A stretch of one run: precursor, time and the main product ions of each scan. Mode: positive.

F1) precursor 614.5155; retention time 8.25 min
Peak m/z: 83.089 100.112 177.106 252.986 264.274 281.016 313.273 327.291 341.308 341.327 369.372 429.233 563.357 579.375 579.531 597.395 597.436 614.517
rel. int.: 122 1967 89 96 185 157 620 815 464 99 135 166 350 601 1975 287 123 10000

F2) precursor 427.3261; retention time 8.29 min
Peak m/z: 86.100 100.115 104.109 118.924 136.937 162.946 184.079 222.020 264.269 269.154 274.255 295.202 308.212 406.335 418.323 427.328
rel. int.: 211 154 75 89 76 1338 209 510 1049 53 81 307 86 98 2793 10000

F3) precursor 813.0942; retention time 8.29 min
Peak m/z: 184.072 252.267 264.268 282.281 368.385 602.624 614.623 616.642 632.631 633.649 650.641 794.685 795.689
rel. int.: 294 195 3298 316 146 204 1377 224 4929 141 592 10000 539

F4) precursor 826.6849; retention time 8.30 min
Peak m/z: 184.073 654.612 767.505 767.598 768.598 778.606 808.700 814.686 815.698 816.703
rel. int.: 4426 1453 125 320 249 2916 242 188 10000 435

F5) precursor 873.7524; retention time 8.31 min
Peak m/z: 184.074 786.600 797.693 815.701 873.751
rel. int.: 1355 103 134 10000 2167

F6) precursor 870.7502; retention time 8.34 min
Peak m/z: 59.063 184.073 264.269 614.619 632.632 650.647 778.609 783.565 794.685 811.565 812.615 815.697 816.705 837.683 838.685 839.688 852.729 870.748
rel. int.: 233 334 116 142 521 92 124 83 1187 139 1384 186 153 448 427 170 104 10000

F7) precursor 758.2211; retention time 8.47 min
Peak m/z: 147.065 184.073 207.033 221.085 266.999 281.052 295.103 326.967 341.018 355.069 415.036 429.090 475.002 503.108 741.199 758.222
rel. int.: 161 148 135 345 79 1665 71 131 811 538 533 865 56 1350 82 10000

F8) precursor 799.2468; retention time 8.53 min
Peak m/z: 59.064 88.116 149.018 184.076 391.291 670.617 739.441 739.468 739.522 740.465 760.563 760.610 769.141 778.609 781.532 782.565 799.250
rel. int.: 1030 132 201 3205 744 2677 384 256 511 128 389 389 913 131 263 2433 10000

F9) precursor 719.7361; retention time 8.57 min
Peak m/z: 88.113 184.074 309.302 563.445 589.464 600.629 602.597 604.541 614.642 618.609 620.637 632.631 659.627 701.552 701.580 701.677 702.556 719.733
rel. int.: 1787 654 137 323 330 381 127 223 145 1047 1105 3511 150 257 172 154 412 10000

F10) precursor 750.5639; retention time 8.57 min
Peak m/z: 88.112 100.114 101.108 284.296 285.292 310.317 631.586 632.633 633.635 645.627 650.637 651.648 663.459 663.641 709.363 715.599 733.605 750.555
rel. int.: 704 83 108 107 150 168 79 508 2054 82 851 5000 76 89 173 93 75 10000

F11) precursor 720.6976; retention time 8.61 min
Peak m/z: 59.063 184.073 264.268 579.535 601.604 605.540 619.621 621.636 644.631 662.642 720.695
rel. int.: 704 170 69 1769 58 81 360 222 146 113 10000

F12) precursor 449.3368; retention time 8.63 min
Peak m/z: 59.063 100.113 102.128 261.104 350.339 419.308 449.336
rel. int.: 5996 193 65 208 854 263 10000

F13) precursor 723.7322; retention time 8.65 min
Peak m/z: 88.113 250.254 252.268 264.268 282.280 284.289 340.357 369.351 370.354 588.608 600.608 606.617 608.576 618.615 624.628 636.629 650.658 723.732
rel. int.: 2284 192 67 482 88 63 62 140 153 137 359 404 106 3840 2639 1362 66 10000

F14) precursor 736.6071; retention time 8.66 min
Peak m/z: 101.109 179.000 250.253 251.257 264.268 265.271 282.278 431.283 589.610 600.621 601.609 618.620 619.620 636.631 637.632 683.578 701.577 719.582
rel. int.: 204 185 472 271 881 580 149 442 171 121 739 1768 10000 469 2695 148 1129 156

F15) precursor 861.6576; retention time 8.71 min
Peak m/z: 184.075 385.271 386.272 476.395 477.388 550.501 720.652 743.474 760.578 801.416 801.456 802.608 818.609 826.687 826.720 831.556 837.655 861.661
rel. int.: 520 651 329 392 439 286 515 232 948 345 457 1104 261 333 298 246 352 10000

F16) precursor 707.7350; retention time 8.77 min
Peak m/z: 59.063 88.113 262.252 268.299 337.272 409.369 410.369 590.609 590.634 602.621 608.635 620.632 630.541 644.635 662.643 672.596 690.599 707.736
rel. int.: 279 1736 291 236 368 333 411 237 250 271 2252 2114 678 1547 536 1174 446 10000

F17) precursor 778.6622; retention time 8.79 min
Peak m/z: 193.016 209.012 221.047 237.043 461.295 473.329 489.328 491.342 547.471 661.662 679.678 701.571 713.577 725.611 743.619 760.649 761.631 778.658
rel. int.: 181 139 1209 251 461 1836 221 177 188 162 132 151 301 796 7617 196 841 10000

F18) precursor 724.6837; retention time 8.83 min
Peak m/z: 74.098 75.102 100.111 252.268 264.269 265.272 282.277 369.349 432.355 615.628 632.633 633.638 650.647 651.648 657.605 664.461 689.632 707.498
rel. int.: 2736 272 185 266 1285 978 300 282 559 798 1233 10000 365 3822 182 242 133 219

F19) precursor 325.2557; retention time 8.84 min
Peak m/z: 84.083 88.114 100.110 127.091 180.172 181.058 182.116 196.143 208.171 224.142 224.195 226.190 238.162 240.185 240.944 242.190 283.171 308.261
rel. int.: 909 10000 1029 1353 920 1153 694 1441 3673 770 770 773 1852 1594 1065 6879 1731 903

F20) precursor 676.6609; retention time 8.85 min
Peak m/z: 252.270 262.253 264.269 280.300 282.278 290.281 292.300 628.637 640.639 658.649 676.652
rel. int.: 182 124 2299 159 338 118 905 153 980 10000 5684

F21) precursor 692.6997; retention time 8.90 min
Peak m/z: 59.063 307.263 311.259 327.336 339.292 368.386 369.353 393.337 421.365 577.515 593.598 634.651 647.482 657.579 672.625 674.644 675.597 692.702
rel. int.: 644 817 384 146 1737 441 303 2131 144 316 538 238 161 4199 273 2155 670 10000

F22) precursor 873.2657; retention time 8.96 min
Peak m/z: 59.063 184.073 185.076 577.515 599.490 786.596 803.184 813.430 813.560 814.519 814.705 837.684 843.091 856.570 873.264
rel. int.: 628 1300 68 53 81 839 63 95 111 63 63 160 80 65 10000

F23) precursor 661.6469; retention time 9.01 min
Peak m/z: 293.204 346.335 360.351 626.613 644.619 661.655
rel. int.: 131 520 662 10000 456 1882

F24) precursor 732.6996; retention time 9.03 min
Peak m/z: 88.113 184.072 185.083 328.240 337.277 369.351 370.356 371.356 435.379 645.570 645.608 646.633 646.662 697.587 697.625 715.528 715.615 732.696
rel. int.: 1071 1840 83 102 205 607 1070 543 157 86 124 96 70 367 256 101 90 10000

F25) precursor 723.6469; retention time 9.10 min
Peak m/z: 59.063 102.130 370.349 423.368 426.404 522.468 540.473 608.573 646.674 660.670 663.449 663.468 664.453 678.691 688.624 705.673 706.490 723.638
rel. int.: 768 85 108 107 81 144 101 312 211 250 189 197 107 162 312 99 83 10000

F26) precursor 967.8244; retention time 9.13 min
Peak m/z: 184.073 685.573 713.588 863.578 880.712 904.748 907.567 964.665 964.739 967.817
rel. int.: 1345 231 50 56 728 55 65 54 77 10000

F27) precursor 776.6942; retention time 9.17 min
Peak m/z: 118.086 184.073 360.352 505.418 574.494 577.516 640.628 641.646 658.637 675.662 680.617 716.472 716.562 716.589 741.712 759.566 759.620 759.726
rel. int.: 352 1275 918 416 517 2511 10000 406 459 1858 1029 668 1171 883 654 357 552 1036

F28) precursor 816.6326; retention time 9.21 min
Peak m/z: 184.073 185.074 337.240 397.295 675.672 681.620 696.586 697.593 756.608 757.608 758.586 799.641 816.625
rel. int.: 1315 140 842 102 103 106 2551 128 10000 345 174 105 1418

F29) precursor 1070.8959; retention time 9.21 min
Peak m/z: 413.265 414.271 663.445 679.622 680.619 742.110 1070.895
rel. int.: 7808 117 118 122 8604 105 10000

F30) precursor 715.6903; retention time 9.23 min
Peak m/z: 59.062 161.137 165.090 324.331 369.337 369.356 370.360 386.344 429.373 445.196 459.356 551.504 633.595 697.600 715.680
rel. int.: 993 167 471 177 126 968 716 129 136 982 141 231 248 347 10000

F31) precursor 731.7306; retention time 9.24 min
Peak m/z: 74.099 88.114 102.128 125.002 184.074 236.231 264.266 369.362 370.354 614.607 614.639 619.512 629.533 696.579 696.609 713.577 713.683 731.727
rel. int.: 1334 245 230 263 4645 161 212 201 424 370 231 242 393 187 394 479 399 10000

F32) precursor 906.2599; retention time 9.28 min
Peak m/z: 207.031 221.082 266.997 281.052 295.102 341.017 355.070 369.120 400.984 415.035 429.089 503.101 577.116 651.146 889.227 906.257
rel. int.: 113 302 56 357 147 508 1146 53 69 98 1615 145 61 56 98 10000

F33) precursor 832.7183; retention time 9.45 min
Peak m/z: 100.112 184.072 549.486 603.532 649.516 773.511 814.765 832.713
rel. int.: 65 1252 182 137 166 206 83 10000

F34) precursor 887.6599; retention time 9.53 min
Peak m/z: 184.070 429.216 550.481 575.495 576.498 578.498 590.376 614.383 786.596 805.592 827.702 846.670 852.605 870.638 870.669 870.690 884.804 887.653
rel. int.: 77 56 83 144 307 72 132 81 321 93 141 79 191 88 124 169 65 10000

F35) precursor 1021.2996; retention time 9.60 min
Peak m/z: 59.061 59.066 1021.302
rel. int.: 413 73 10000

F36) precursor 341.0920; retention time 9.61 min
Peak m/z: 59.066 84.084 88.114 91.053 127.083 152.065 152.076 165.072 182.070 222.869 227.023 228.094 229.042 241.153 341.094
rel. int.: 260 233 708 161 191 208 104 1194 228 505 382 1149 1279 394 10000

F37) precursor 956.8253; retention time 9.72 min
Peak m/z: 88.114 596.471 597.484 609.497 610.488 611.491 611.514 623.490 636.514 650.518 685.516 871.676 873.715 874.696 898.701 924.683 924.728 939.724
rel. int.: 1721 534 583 442 878 411 344 610 401 456 677 3254 1125 10000 7275 635 423 884

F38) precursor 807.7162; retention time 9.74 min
Peak m/z: 59.062 184.073 185.075 524.522 550.473 578.510 624.519 748.567 772.657 790.669 804.990 807.714
rel. int.: 504 2748 457 127 195 222 141 137 305 339 266 10000

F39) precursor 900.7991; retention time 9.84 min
Peak m/z: 74.099 83.087 100.113 589.523 620.475 646.489 883.732 897.910 900.789
rel. int.: 144 152 2365 129 130 88 226 141 10000

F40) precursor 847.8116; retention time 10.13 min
Peak m/z: 313.273 547.472 548.476 549.487 550.490 551.503 552.507 573.488 574.490 575.503 576.506 577.520 578.523 601.518 602.522 604.538 812.719 830.732
rel. int.: 342 2150 3744 5264 8289 1489 2637 5823 10000 4375 8003 431 903 1095 2824 512 907 3159

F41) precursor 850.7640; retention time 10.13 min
Peak m/z: 547.356 548.467 549.489 550.487 551.493 552.503 553.503 555.513 574.486 575.496 576.498 577.508 578.515 579.512 799.632 815.661 833.738 850.766
rel. int.: 205 212 282 949 959 986 724 240 363 989 1508 1384 708 545 582 578 429 10000

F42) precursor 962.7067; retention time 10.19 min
Peak m/z: 577.517 601.525 602.524 616.537 617.520 617.542 640.533 648.516 877.727 880.723 880.759 902.738 904.745 918.718 927.818 944.850 945.797 962.701
rel. int.: 191 262 254 509 282 236 203 174 4489 194 200 280 4493 196 191 199 1311 10000

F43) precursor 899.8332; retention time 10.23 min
Peak m/z: 550.492 575.504 576.508 577.520 578.523 597.488 598.492 599.504 600.507 601.519 602.522 603.535 604.538 625.520 626.523 628.537 864.755 882.763
rel. int.: 1050 1796 3233 1414 2361 1260 2550 5421 9392 4278 7731 3885 7207 2088 4610 1258 1596 10000

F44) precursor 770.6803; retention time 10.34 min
Peak m/z: 100.112 184.070 341.166 341.183 342.188 370.353 770.676
rel. int.: 2446 813 114 450 585 177 10000

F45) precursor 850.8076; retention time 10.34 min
Peak m/z: 314.277 548.477 549.487 550.489 551.496 552.505 553.509 575.503 576.505 577.511 578.520 579.526 604.536 605.540 833.751
rel. int.: 164 167 1378 3148 4219 3115 4106 2221 6671 10000 2673 2925 453 656 537

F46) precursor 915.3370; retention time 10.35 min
Peak m/z: 609.867 610.872 611.879 612.885 613.892 614.899 912.400 915.331
rel. int.: 1219 7266 7393 5811 2920 421 148 10000

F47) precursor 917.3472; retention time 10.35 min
Peak m/z: 610.876 610.930 611.881 612.885 613.891 614.898 615.898 914.413 917.345
rel. int.: 174 153 2651 10000 7461 2411 145 282 9072

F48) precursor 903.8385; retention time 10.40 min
Peak m/z: 577.514 578.520 579.525 580.527 600.505 601.511 602.519 603.526 604.532 605.541 606.545 607.555 608.559 628.537 629.542 630.546 868.773 886.784
rel. int.: 777 1374 1230 875 1665 4011 6446 8720 10000 7113 5986 642 549 617 1620 1762 824 6490

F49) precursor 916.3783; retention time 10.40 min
Peak m/z: 610.872 611.878 612.885 613.891 614.893 913.404
rel. int.: 1092 10000 9164 3834 505 129

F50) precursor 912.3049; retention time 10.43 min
Peak m/z: 551.505 591.539 601.519 607.853 608.860 609.865 610.876 611.881 612.889 613.520 613.890 615.534 639.530 894.841 895.744 895.785 905.758 912.317
rel. int.: 504 1675 256 1781 2103 1575 1354 965 720 341 252 393 251 275 280 270 694 10000

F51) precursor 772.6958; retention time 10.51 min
Peak m/z: 55.060 83.086 100.113 184.073 343.195 344.198 403.209 770.237 772.695
rel. int.: 67 139 2993 165 400 337 79 54 10000

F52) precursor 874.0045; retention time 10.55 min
Peak m/z: 369.344 573.495 574.500 574.588 575.506 576.503 576.607 577.513 578.521 599.507 600.508 600.615 601.522 602.512 758.573 856.745 856.815 856.849
rel. int.: 814 2119 4767 2753 4209 10000 1125 2144 2037 3036 8855 926 1057 2932 999 4756 1261 3186

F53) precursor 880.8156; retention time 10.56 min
Peak m/z: 551.498 576.512 577.513 578.518 579.523 580.528 581.533 582.546 583.546 603.542 604.536 605.542 606.544 607.548 608.558 609.568 863.775 880.814
rel. int.: 61 131 367 854 1581 1736 1177 272 225 58 343 919 1483 946 109 108 103 10000

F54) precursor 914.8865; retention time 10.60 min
Peak m/z: 264.269 573.485 575.502 591.535 593.549 601.520 603.531 605.549 613.520 615.533 617.549 627.532 630.618 632.631 641.548 643.565 896.876 897.787
rel. int.: 995 1544 1087 1355 3029 10000 1872 634 1279 9059 8536 1183 2856 1629 950 1544 4473 2215

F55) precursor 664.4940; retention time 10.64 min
Peak m/z: 124.969 135.115 147.113 151.149 161.132 189.159 287.268 369.351 370.344 496.270 552.302 552.326 559.198 607.407 608.391 629.534 647.440 647.581
rel. int.: 175 524 285 193 192 162 399 10000 679 786 276 276 371 290 677 1672 798 200

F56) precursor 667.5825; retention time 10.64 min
Peak m/z: 135.117 147.117 149.132 161.133 162.136 175.148 189.164 203.180 215.180 233.227 243.211 244.214 257.226 259.242 287.274 288.276 369.352 370.356
rel. int.: 264 381 164 431 153 225 164 159 177 193 299 202 167 194 155 169 7847 10000

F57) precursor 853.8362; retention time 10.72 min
Peak m/z: 239.237 551.504 552.507 565.519 566.524 579.535 580.539 608.572 851.078
rel. int.: 118 3219 5775 172 367 5036 10000 208 100

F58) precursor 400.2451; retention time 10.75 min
Peak m/z: 60.084 74.100 88.078 88.114 89.114 102.126 161.142 243.211 271.154 299.124 339.974 382.319 383.284 383.369
rel. int.: 138 383 835 10000 392 180 151 278 391 103 109 116 813 2812

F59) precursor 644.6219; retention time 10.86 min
Peak m/z: 135.117 147.116 148.117 161.133 162.134 175.150 176.154 234.232 243.209 244.214 257.226 258.226 259.243 260.247 369.352 370.354 371.358 644.625
rel. int.: 182 230 130 196 219 152 134 187 171 218 168 144 137 170 3818 10000 7661 3574

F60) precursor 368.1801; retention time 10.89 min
Peak m/z: 88.113 102.131 171.070 180.070 222.978 239.155 247.892 267.140 268.127 280.104 281.109 281.157 285.223 307.945 308.196 326.146 351.159 351.228
rel. int.: 7364 5715 2415 2477 2068 3569 2906 5282 3023 1545 1548 6192 1559 1620 1620 10000 1730 8647

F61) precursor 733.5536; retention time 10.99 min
Peak m/z: 88.112 184.071 185.076 369.347
rel. int.: 679 10000 656 2318

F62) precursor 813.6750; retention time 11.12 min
Peak m/z: 184.073 185.075 753.599 795.673 813.684
rel. int.: 2106 57 63 99 10000

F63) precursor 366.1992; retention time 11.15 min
Peak m/z: 88.113 149.019 181.059 201.045 223.110 265.150 279.093 279.186 282.183 283.148 283.178 283.210 324.183 331.259 331.950 348.296 349.221 366.203
rel. int.: 5864 230 246 1089 260 231 10000 334 399 190 366 185 219 211 211 195 331 3684

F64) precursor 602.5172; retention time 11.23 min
Peak m/z: 88.077 88.113 525.224 537.251 602.518
rel. int.: 259 4575 143 58 10000

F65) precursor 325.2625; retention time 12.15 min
Peak m/z: 84.082 88.113 127.088 181.059 196.146 208.169 222.977 223.108 224.106 224.139 224.176 238.155 242.185 264.987 266.188 283.184 308.157 325.262
rel. int.: 803 10000 465 488 508 668 571 1414 950 362 407 2207 987 1573 493 559 318 7480

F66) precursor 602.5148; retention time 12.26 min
Peak m/z: 88.078 88.113 272.941 457.226 458.267 482.314 519.269 525.213 525.233 537.247 542.166 542.253 542.875 549.283 555.247 567.340 585.420 602.513
rel. int.: 594 3691 97 83 83 86 133 245 201 158 181 91 113 91 69 255 71 10000

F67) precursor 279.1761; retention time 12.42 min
Peak m/z: 54.989 88.113 98.976 121.029 149.023 158.012 158.996 159.032 171.036 173.051 177.043 196.148 201.046 205.086 218.938 219.019 219.054 219.090
rel. int.: 228 1024 10000 390 9920 472 4806 7888 178 380 160 187 4506 1059 167 266 2243 2202

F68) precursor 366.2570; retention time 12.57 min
Peak m/z: 84.082 88.077 88.113 100.112 102.129 181.060 201.046 223.107 265.129 279.093 282.181 283.175 324.195 331.253 349.231 349.263 349.305 366.262
rel. int.: 163 154 6123 126 126 173 994 553 170 10000 298 123 240 456 116 124 133 2551

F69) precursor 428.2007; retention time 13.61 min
Peak m/z: 88.114 100.114 102.129 116.143 271.152 280.970 323.945 338.861 342.924 345.983 356.876 367.872 367.929 367.970 374.876 384.013 391.971 428.199
rel. int.: 10000 4866 8892 763 570 528 878 811 699 644 624 604 604 1691 609 493 436 9966

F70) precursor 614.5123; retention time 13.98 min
Peak m/z: 83.088 100.113 252.985 266.999 281.014 295.033 309.047 313.274 415.256 489.058 549.328 551.307 563.344 579.376 579.534 597.390 597.457 614.516
rel. int.: 116 1968 140 173 489 237 126 53 57 93 159 150 626 740 202 439 244 10000

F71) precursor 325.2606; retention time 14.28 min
Peak m/z: 84.083 88.113 196.141 208.170 210.163 223.107 224.110 238.155 242.189 264.986 265.024 265.162 266.185 283.140 283.173 307.213 308.157 325.258
rel. int.: 714 10000 501 516 442 1603 850 1558 1326 1249 445 616 789 478 920 443 443 8516

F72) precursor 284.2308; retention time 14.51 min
Peak m/z: 84.083 88.114 100.113 114.962 141.101 143.154 183.114 197.129 199.181 201.159 224.138 225.123 239.147 242.146 242.186 266.188 267.143 284.232
rel. int.: 523 10000 464 544 444 479 506 1038 1333 707 613 735 909 790 444 479 1616 7705

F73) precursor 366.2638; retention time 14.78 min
Peak m/z: 88.077 88.113 100.112 181.061 201.046 223.107 263.017 265.128 279.093 279.181 282.181 283.177 283.216 324.193 331.253 349.259 349.303 366.260
rel. int.: 144 6392 110 195 920 416 114 128 10000 132 313 214 144 217 259 143 131 2598

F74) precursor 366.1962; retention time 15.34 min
Peak m/z: 88.077 88.113 181.059 201.046 223.110 263.017 265.130 279.094 280.924 282.187 283.179 324.193 331.250 331.954
rel. int.: 122 4785 135 993 450 120 120 10000 163 238 109 202 344 102

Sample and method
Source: Homo sapiens
This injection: method: reversed-phase LC-MS, positive mode, QTOF; material: plasma; treatment: rest; clinical group: healthy control
Dataset: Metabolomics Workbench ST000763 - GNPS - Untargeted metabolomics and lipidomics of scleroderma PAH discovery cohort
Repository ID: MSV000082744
